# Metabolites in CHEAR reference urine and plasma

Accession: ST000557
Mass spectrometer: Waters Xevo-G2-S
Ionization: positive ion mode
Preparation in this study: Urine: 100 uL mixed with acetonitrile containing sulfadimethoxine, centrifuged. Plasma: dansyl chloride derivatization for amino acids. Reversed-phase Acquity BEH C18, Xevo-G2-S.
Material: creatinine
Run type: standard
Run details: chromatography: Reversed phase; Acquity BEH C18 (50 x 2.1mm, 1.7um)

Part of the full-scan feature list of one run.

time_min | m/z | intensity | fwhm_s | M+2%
4.24 | 141.993 | 9.5e1 | 12 | -
4.24 | 124.092 | 9.0e1 | 13 | -
4.24 | 125.986 | 8.9e1 | 12 | -
4.26 | 365.138 | 1.2e2 | 11 | -
4.26 | 96.966 | 1.1e2 | 7 | -
4.26 | 157.085 | 7.0e1 | 11 | -
4.26 | 126.976 | 6.1e1 | 13 | -
4.28 | 301.077 | 1.2e2 | 8 | -
4.28 | 111.154 | 8.7e1 | 5 | -
4.30 | 100.509 | 1.1e2 | 14 | -
4.30 | 139.978 | 1.0e2 | 10 | -
4.31 | 141.986 | 1.1e2 | 16 | -
4.33 | 229.125 | 7.9e1 | 8 | -
4.33 | 183.994 | 7.8e1 | 9 | -
4.33 | 252.069 | 7.6e1 | 14 | -
4.35 | 196.000 | 1.4e2 | 9 | -
4.35 | 337.109 | 1.4e2 | 6 | -
4.35 | 186.958 | 1.4e2 | 8 | -
4.35 | 88.511 | 1.3e2 | 7 | -
4.35 | 96.958 | 1.3e2 | 10 | -
4.35 | 142.960 | 1.1e2 | 7 | -
4.37 | 229.154 | 1.5e2 | 23 | -
4.37 | 81.517 | 9.1e1 | 13 | -
4.37 | 126.971 | 8.8e1 | 8 | -
4.38 | 193.934 | 1.2e2 | 16 | -
4.38 | 112.030 | 7.2e1 | 8 | -
4.40 | 88.506 | 1.0e2 | 12 | -
4.40 | 131.537 | 1.0e2 | 8 | -
4.40 | 108.064 | 9.8e1 | 12 | -
4.40 | 92.967 | 8.1e1 | 20 | -
4.40 | 195.984 | 7.8e1 | 12 | -
4.40 | 158.001 | 6.9e1 | 8 | -
4.42 | 139.961 | 1.3e2 | 10 | -
4.42 | 223.987 | 1.2e2 | 9 | -
4.42 | 147.929 | 1.1e2 | 7 | -
4.44 | 118.082 | 1.1e2 | 9 | -
4.44 | 89.628 | 1.1e2 | 18 | -
4.44 | 112.522 | 7.5e1 | 21 | -
4.44 | 174.092 | 7.1e1 | 8 | -
4.44 | 184.983 | 4.3e1 | 5 | -
4.47 | 183.977 | 1.5e2 | 14 | -
4.47 | 138.986 | 1.2e2 | 6 | -
4.47 | 138.135 | 7.3e1 | 9 | -
4.49 | 282.898 | 1.3e2 | 24 | -
4.49 | 111.518 | 9.8e1 | 15 | -
4.52 | 119.014 | 1.4e2 | 5 | -
4.52 | 230.145 | 8.8e1 | 6 | -
4.54 | 105.958 | 1.1e2 | 12 | -
4.54 | 108.070 | 6.9e1 | 7 | -
4.55 | 139.998 | 1.3e2 | 11 | -
4.55 | 133.069 | 1.3e2 | 9 | -
4.55 | 183.980 | 1.3e2 | 9 | -
4.55 | 279.115 | 1.3e2 | 11 | -
4.55 | 142.962 | 7.5e1 | 16 | -
4.57 | 193.925 | 1.2e2 | 23 | -
4.57 | 142.955 | 9.2e1 | 8 | -
4.62 | 99.009 | 1.6e2 | 10 | -
4.62 | 180.991 | 1.5e2 | 12 | -
4.62 | 234.968 | 1.1e2 | 10 | -
4.62 | 241.895 | 8.2e1 | 10 | -
4.62 | 180.982 | 7.4e1 | 8 | -
4.64 | 195.984 | 1.2e2 | 6 | -
4.64 | 301.079 | 1.2e2 | 10 | -
4.64 | 125.983 | 7.0e1 | 7 | -
4.66 | 158.962 | 1.4e2 | 6 | -
4.66 | 110.162 | 1.2e2 | 10 | -
4.68 | 126.968 | 6.1e1 | 17 | -
4.69 | 183.154 | 7.8e1 | 11 | -
4.73 | 99.017 | 1.5e2 | 10 | -
4.73 | 131.532 | 1.1e2 | 35 | -
4.73 | 223.983 | 1.0e2 | 17 | -
4.73 | 230.143 | 6.2e1 | 8 | -
4.74 | 234.943 | 6.4e1 | 8 | -
4.74 | 89.629 | 5.3e1 | 5 | -
4.76 | 81.516 | 1.3e2 | 10 | -
4.76 | 301.085 | 1.2e2 | 8 | -
4.76 | 135.993 | 8.9e1 | 13 | -
4.76 | 184.988 | 8.4e1 | 17 | -
4.76 | 565.554 | 5.9e1 | 8 | -
4.78 | 195.994 | 1.5e2 | 19 | -
4.78 | 118.085 | 1.3e2 | 9 | -
4.80 | 241.883 | 1.4e2 | 21 | -
4.80 | 96.956 | 9.9e1 | 10 | -
4.80 | 301.073 | 7.0e1 | 9 | -
4.80 | 335.125 | 5.3e1 | 8 | -
4.81 | 141.990 | 1.1e2 | 8 | -
4.81 | 112.520 | 8.6e1 | 7 | -
4.83 | 108.068 | 9.6e1 | 9 | -
4.85 | 229.158 | 1.4e2 | 6 | -
4.85 | 125.987 | 1.3e2 | 20 | -
4.85 | 172.953 | 1.1e2 | 9 | -
4.86 | 280.086 | 7.3e1 | 7 | -
4.86 | 239.058 | 5.3e1 | 6 | -
4.88 | 122.544 | 9.8e1 | 18 | -
4.88 | 109.529 | 7.2e1 | 9 | -
4.90 | 182.956 | 1.4e2 | 10 | -
4.90 | 146.990 | 1.4e2 | 12 | -
4.90 | 174.952 | 7.4e1 | 7 | -
4.91 | 110.000 | 9.1e1 | 6 | -
4.93 | 137.966 | 1.5e2 | 10 | -
4.93 | 146.058 | 5.8e1 | 9 | -
4.93 | 138.137 | 4.3e1 | 7 | -
4.95 | 279.075 | 1.2e2 | 5 | -
4.96 | 136.061 | 1.5e2 | 9 | -
4.96 | 112.521 | 7.5e1 | 4 | -
4.99 | 111.519 | 1.5e2 | 5 | -
4.99 | 167.015 | 1.5e2 | 7 | -
4.99 | 90.507 | 1.4e2 | 8 | -
4.99 | 337.112 | 1.4e2 | 7 | -
4.99 | 138.996 | 8.9e1 | 8 | -
4.99 | 111.528 | 7.8e1 | 8 | -
5.02 | 280.101 | 1.5e2 | 9 | -
5.02 | 195.988 | 9.2e1 | 6 | -
5.02 | 142.964 | 8.3e1 | 11 | -
5.02 | 96.969 | 7.8e1 | 8 | -
5.04 | 158.962 | 1.1e2 | 7 | -
5.04 | 138.988 | 9.5e1 | 6 | -
5.04 | 224.129 | 8.0e1 | 11 | -
5.05 | 99.512 | 1.4e2 | 16 | -
5.05 | 184.992 | 1.3e2 | 18 | -
5.05 | 234.961 | 1.3e2 | 10 | -
5.05 | 139.998 | 1.2e2 | 17 | -
5.05 | 183.156 | 1.2e2 | 18 | -
5.05 | 105.956 | 1.1e2 | 14 | -
5.07 | 103.954 | 1.3e2 | 8 | -
5.07 | 110.160 | 1.2e2 | 6 | -
5.07 | 109.033 | 1.1e2 | 20 | -
5.07 | 111.524 | 9.5e1 | 14 | -
5.09 | 172.957 | 1.3e2 | 10 | -
5.09 | 109.525 | 1.3e2 | 7 | -
5.10 | 158.956 | 8.4e1 | 8 | -
5.12 | 241.878 | 1.3e2 | 9 | -
5.14 | 195.993 | 1.2e2 | 8 | -
5.14 | 89.627 | 8.4e1 | 16 | -
5.16 | 122.545 | 1.1e2 | 8 | -
5.16 | 97.512 | 7.8e1 | 6 | -
5.17 | 158.967 | 9.3e1 | 5 | -
5.17 | 102.534 | 8.5e1 | 10 | -
5.19 | 287.889 | 4.5e1 | 9 | -
5.21 | 99.016 | 1.3e2 | 11 | -
5.21 | 113.955 | 1.1e2 | 12 | -
5.21 | 131.535 | 6.8e1 | 7 | -
5.22 | 139.963 | 1.6e2 | 7 | -
5.22 | 301.077 | 1.4e2 | 9 | -
5.22 | 109.520 | 1.2e2 | 12 | -
5.22 | 119.012 | 6.1e1 | 10 | -
5.24 | 142.959 | 1.4e2 | 17 | -
5.24 | 139.980 | 1.3e2 | 7 | -
5.24 | 221.018 | 1.2e2 | 11 | -
5.26 | 193.926 | 1.4e2 | 7 | -
5.26 | 183.153 | 1.0e2 | 4 | -
5.27 | 111.520 | 1.3e2 | 13 | -
5.27 | 122.548 | 1.1e2 | 10 | -
5.27 | 99.508 | 9.1e1 | 13 | -
5.30 | 182.959 | 1.6e2 | 11 | -
5.30 | 195.996 | 1.3e2 | 9 | -
5.30 | 105.958 | 7.0e1 | 8 | -
5.35 | 96.966 | 1.4e2 | 4 | -
5.35 | 280.106 | 1.2e2 | 11 | -
5.36 | 99.013 | 1.6e2 | 13 | -
5.36 | 282.904 | 1.2e2 | 7 | -
5.36 | 99.517 | 1.1e2 | 6 | -
5.36 | 135.987 | 5.7e1 | 12 | -
5.38 | 229.156 | 1.5e2 | 10 | -
5.38 | 337.108 | 1.2e2 | 6 | -
5.38 | 221.025 | 1.1e2 | 7 | -
5.40 | 139.966 | 1.3e2 | 10 | -
5.40 | 137.965 | 1.2e2 | 13 | -
5.40 | 158.002 | 7.7e1 | 12 | -
5.41 | 223.975 | 9.0e1 | 7 | -
5.43 | 105.952 | 1.4e2 | 7 | -
5.43 | 229.133 | 1.3e2 | 7 | -
5.43 | 158.955 | 8.1e1 | 9 | -
5.43 | 97.518 | 6.9e1 | 11 | -
5.45 | 109.016 | 1.2e2 | 9 | -
5.45 | 183.993 | 8.9e1 | 7 | -
5.45 | 108.069 | 7.4e1 | 6 | -
5.45 | 140.993 | 7.0e1 | 9 | -
5.45 | 195.126 | 7.0e1 | 7 | -
5.45 | 98.639 | 5.3e1 | 6 | -
5.46 | 108.024 | 8.7e1 | 11 | -
5.46 | 90.525 | 7.3e1 | 7 | -
5.48 | 137.970 | 1.4e2 | 5 | -
5.50 | 195.995 | 1.4e2 | 14 | -
5.50 | 143.977 | 1.1e2 | 13 | -
5.50 | 365.126 | 1.0e2 | 13 | -
5.50 | 174.095 | 5.5e1 | 8 | -
5.52 | 337.085 | 1.3e2 | 7 | -
5.52 | 122.552 | 6.9e1 | 6 | -
5.53 | 282.909 | 1.5e2 | 11 | -
5.53 | 234.948 | 1.5e2 | 16 | -
5.53 | 139.963 | 1.3e2 | 3 | -
5.53 | 131.534 | 1.1e2 | 9 | -
5.53 | 90.528 | 1.0e2 | 7 | -
5.53 | 171.144 | 8.4e1 | 11 | -
5.53 | 97.515 | 8.1e1 | 10 | -
5.55 | 182.952 | 1.4e2 | 12 | -
5.55 | 99.007 | 1.3e2 | 9 | -
5.55 | 111.526 | 7.3e1 | 5 | -
5.57 | 139.976 | 9.8e1 | 18 | -
